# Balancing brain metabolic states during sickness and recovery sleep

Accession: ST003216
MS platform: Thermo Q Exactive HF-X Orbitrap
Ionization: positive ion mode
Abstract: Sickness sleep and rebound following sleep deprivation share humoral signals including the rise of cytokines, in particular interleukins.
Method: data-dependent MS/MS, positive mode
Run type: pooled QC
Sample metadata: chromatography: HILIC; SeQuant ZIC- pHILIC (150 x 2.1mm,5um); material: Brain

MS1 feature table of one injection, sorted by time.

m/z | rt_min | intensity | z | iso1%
131.053 | 11.06 | 3.6e5 | - | -
126.103 | 11.07 | 2.2e6 | 1 | 11
176.995 | 11.07 | 7.5e5 | - | -
193.982 | 11.07 | 3.6e5 | - | -
245.077 | 11.07 | 3.2e5 | - | -
260.197 | 11.09 | 2.7e6 | 1 | 15
263.087 | 11.09 | 9.8e5 | - | -
621.066 | 11.09 | 5.6e5 | - | -
212.101 | 11.09 | 4.6e5 | - | -
90.091 | 11.09 | 4.4e5 | - | -
488.394 | 11.09 | 4.0e5 | - | -
621.192 | 11.10 | 9.8e5 | - | -
710.220 | 11.10 | 9.2e5 | - | -
714.559 | 11.10 | 7.9e5 | - | -
714.724 | 11.11 | 8.6e5 | - | -
827.921 | 11.11 | 3.2e5 | - | -
176.287 | 11.12 | 1.1e6 | - | -
177.659 | 11.12 | 1.1e6 | - | -
659.900 | 11.12 | 7.1e5 | - | -
249.071 | 11.12 | 5.0e5 | - | -
193.214 | 11.12 | 4.9e5 | - | -
177.007 | 11.12 | 3.3e5 | - | -
610.183 | 11.14 | 4.2e5 | - | -
176.978 | 11.15 | 1.4e6 | - | -
309.094 | 11.17 | 3.3e5 | - | -
659.825 | 11.18 | 5.9e5 | - | -
194.007 | 11.18 | 5.2e5 | - | -
352.955 | 11.18 | 3.7e5 | - | -
176.991 | 11.20 | 3.2e6 | - | -
176.953 | 11.20 | 2.6e6 | - | -
188.115 | 11.20 | 1.7e6 | - | -
205.155 | 11.20 | 1.2e6 | - | -
828.255 | 11.20 | 3.3e5 | - | -
104.071 | 11.21 | 5.2e6 | - | -
105.110 | 11.21 | 2.5e6 | - | -
621.819 | 11.21 | 5.6e5 | - | -
352.882 | 11.21 | 5.5e5 | - | -
259.966 | 11.21 | 5.1e5 | - | -
193.983 | 11.21 | 3.2e5 | - | -
714.474 | 11.22 | 3.7e5 | - | -
74.096 | 11.24 | 1.2e6 | - | -
193.976 | 11.24 | 1.2e6 | - | -
213.094 | 11.24 | 3.4e5 | - | -
144.065 | 11.25 | 3.9e5 | - | -
105.104 | 11.26 | 5.6e5 | - | -
259.021 | 11.26 | 4.8e5 | - | -
212.101 | 11.28 | 5.9e5 | - | -
176.990 | 11.29 | 2.6e6 | - | -
659.746 | 11.29 | 6.9e5 | - | -
177.659 | 11.30 | 3.2e5 | - | -
444.031 | 11.32 | 1.6e6 | 1 | 15
612.693 | 11.33 | 4.7e5 | - | -
212.071 | 11.33 | 3.9e5 | - | -
149.023 | 11.34 | 6.2e6 | - | -
619.995 | 11.34 | 3.7e5 | - | -
354.914 | 11.36 | 3.6e5 | - | -
659.670 | 11.37 | 7.3e5 | - | -
240.142 | 11.37 | 3.5e5 | - | -
195.977 | 11.38 | 5.9e5 | - | -
104.113 | 11.38 | 4.7e5 | - | -
104.109 | 11.40 | 1.5e6 | - | -
104.099 | 11.40 | 1.5e6 | - | -
104.105 | 11.40 | 1.3e6 | - | -
193.977 | 11.40 | 7.6e5 | - | -
193.134 | 11.40 | 3.9e5 | - | -
176.967 | 11.41 | 2.4e6 | - | -
176.991 | 11.41 | 2.2e6 | - | -
193.993 | 11.41 | 9.7e5 | - | -
352.923 | 11.41 | 9.4e5 | - | -
714.642 | 11.41 | 9.2e5 | - | -
149.023 | 11.44 | 6.0e6 | - | -
139.003 | 11.44 | 7.6e5 | - | -
129.018 | 11.44 | 6.9e5 | - | -
194.021 | 11.44 | 6.1e5 | - | -
147.029 | 11.44 | 4.6e5 | - | -
193.034 | 11.44 | 4.0e5 | - | -
176.976 | 11.46 | 2.0e6 | - | -
193.993 | 11.46 | 8.4e5 | - | -
352.923 | 11.46 | 7.8e5 | - | -
289.980 | 11.46 | 3.5e5 | - | -
331.007 | 11.46 | 3.4e5 | - | -
132.102 | 11.47 | 3.1e6 | - | -
176.967 | 11.47 | 2.2e6 | - | -
95.997 | 11.47 | 5.8e5 | - | -
166.097 | 11.47 | 4.1e5 | - | -
211.064 | 11.48 | 4.7e5 | - | -
414.862 | 11.48 | 4.5e5 | - | -
714.558 | 11.50 | 4.1e5 | - | -
176.952 | 11.51 | 2.1e6 | - | -
176.989 | 11.51 | 1.2e6 | - | -
265.111 | 11.51 | 5.8e5 | - | -
212.089 | 11.51 | 4.6e5 | - | -
406.145 | 11.51 | 3.9e5 | - | -
176.967 | 11.52 | 1.7e6 | - | -
194.117 | 11.52 | 5.5e5 | - | -
614.772 | 11.52 | 4.7e5 | 1 | 29
127.039 | 11.52 | 3.2e5 | - | -
692.930 | 11.54 | 4.6e5 | - | -
212.090 | 11.54 | 4.0e5 | - | -
104.071 | 11.55 | 4.9e6 | - | -
176.991 | 11.55 | 1.4e6 | - | -
516.967 | 11.55 | 9.8e5 | - | -
621.317 | 11.55 | 3.9e5 | - | -
322.992 | 11.57 | 6.2e6 | 1 | 8
135.101 | 11.57 | 2.7e6 | - | -
341.003 | 11.57 | 2.4e6 | 1 | 9
224.076 | 11.58 | 3.8e5 | - | -
176.985 | 11.59 | 4.1e5 | - | -
333.940 | 11.61 | 6.8e5 | - | -
316.914 | 11.61 | 5.1e5 | - | -
193.994 | 11.64 | 7.4e5 | - | -
176.982 | 11.64 | 3.5e5 | - | -
122.081 | 11.65 | 2.5e6 | - | -
95.997 | 11.65 | 4.2e5 | - | -
177.659 | 11.65 | 3.5e5 | - | -
175.144 | 11.68 | 1.0e6 | - | -
194.084 | 11.69 | 3.8e6 | - | -
464.081 | 11.72 | 4.9e6 | 1 | 17
172.116 | 11.72 | 3.2e5 | - | -
128.107 | 11.73 | 3.0e6 | - | -
176.952 | 11.73 | 1.5e6 | - | -
352.948 | 11.73 | 6.3e5 | - | -
176.988 | 11.73 | 4.7e5 | - | -
158.961 | 11.75 | 6.3e6 | - | -
104.071 | 11.76 | 5.1e6 | - | -
176.951 | 11.76 | 8.0e5 | - | -
258.110 | 11.76 | 5.7e5 | - | -
178.134 | 11.78 | 3.5e5 | - | -
176.967 | 11.80 | 1.8e6 | - | -
352.923 | 11.80 | 7.4e5 | - | -
434.880 | 11.80 | 3.9e5 | - | -
95.997 | 11.80 | 3.9e5 | - | -
122.081 | 11.82 | 2.6e6 | - | -
321.912 | 11.82 | 6.3e5 | - | -
258.917 | 11.83 | 5.3e5 | - | -
212.102 | 11.83 | 3.5e5 | - | -
104.071 | 11.85 | 5.1e6 | - | -
212.089 | 11.85 | 4.4e5 | - | -
176.954 | 11.87 | 6.4e5 | - | -
275.943 | 11.89 | 7.2e5 | - | -
203.150 | 11.90 | 2.6e6 | 1 | 8
176.989 | 11.91 | 9.0e5 | - | -
352.948 | 11.91 | 6.3e5 | - | -
406.145 | 11.91 | 5.6e5 | - | -
212.101 | 11.91 | 4.9e5 | - | -
334.924 | 11.91 | 4.8e5 | - | -
212.070 | 11.91 | 4.0e5 | - | -
523.997 | 11.93 | 3.9e5 | - | -
104.071 | 11.94 | 4.8e6 | - | -
124.087 | 11.96 | 2.3e6 | - | -
98.984 | 11.96 | 2.3e6 | - | -
176.954 | 11.96 | 8.0e5 | - | -
176.967 | 11.97 | 1.5e6 | - | -
516.967 | 11.99 | 6.5e5 | - | -
176.967 | 12.00 | 1.6e6 | - | -
193.993 | 12.00 | 6.9e5 | - | -
692.930 | 12.00 | 4.3e5 | - | -
341.003 | 12.02 | 1.7e6 | 1 | 8
358.029 | 12.02 | 3.9e5 | - | -
95.997 | 12.02 | 3.3e5 | - | -
176.951 | 12.03 | 6.6e5 | - | -
212.121 | 12.03 | 3.5e5 | - | -
118.086 | 12.06 | 6.8e6 | - | -
193.976 | 12.06 | 5.7e5 | - | -
88.076 | 12.07 | 7.3e6 | - | -
238.024 | 12.07 | 5.0e5 | - | -
128.107 | 12.08 | 2.6e6 | - | -
124.087 | 12.10 | 2.2e6 | - | -
352.987 | 12.10 | 4.3e5 | - | -
95.996 | 12.13 | 3.2e5 | - | -
352.923 | 12.17 | 7.5e5 | - | -
258.110 | 12.17 | 5.7e5 | - | -
124.097 | 12.18 | 2.3e6 | 1 | 5
149.023 | 12.20 | 7.0e6 | - | -
164.128 | 12.21 | 4.0e5 | - | -
132.102 | 12.24 | 2.8e6 | - | -
124.087 | 12.24 | 2.2e6 | - | -
130.086 | 12.24 | 1.0e6 | - | -
84.081 | 12.24 | 5.6e5 | - | -
171.113 | 12.25 | 2.8e6 | - | -
135.101 | 12.25 | 2.7e6 | - | -
114.066 | 12.25 | 2.6e6 | - | -
176.991 | 12.25 | 8.9e5 | - | -
104.070 | 12.27 | 5.0e6 | - | -
86.060 | 12.27 | 1.3e6 | - | -
122.081 | 12.28 | 2.5e6 | - | -
104.070 | 12.31 | 4.9e6 | - | -
194.084 | 12.31 | 3.9e6 | - | -
258.110 | 12.35 | 5.5e5 | - | -
95.997 | 12.35 | 3.2e5 | - | -
132.102 | 12.37 | 2.7e6 | - | -
212.098 | 12.37 | 9.5e5 | - | -
128.107 | 12.39 | 2.2e6 | - | -
124.097 | 12.39 | 2.1e6 | - | -
103.087 | 12.39 | 6.5e5 | - | -
198.953 | 12.41 | 2.7e6 | - | -
98.984 | 12.41 | 1.9e6 | - | -
86.060 | 12.41 | 1.9e6 | - | -
194.020 | 12.42 | 4.2e5 | - | -
114.066 | 12.44 | 2.5e6 | - | -
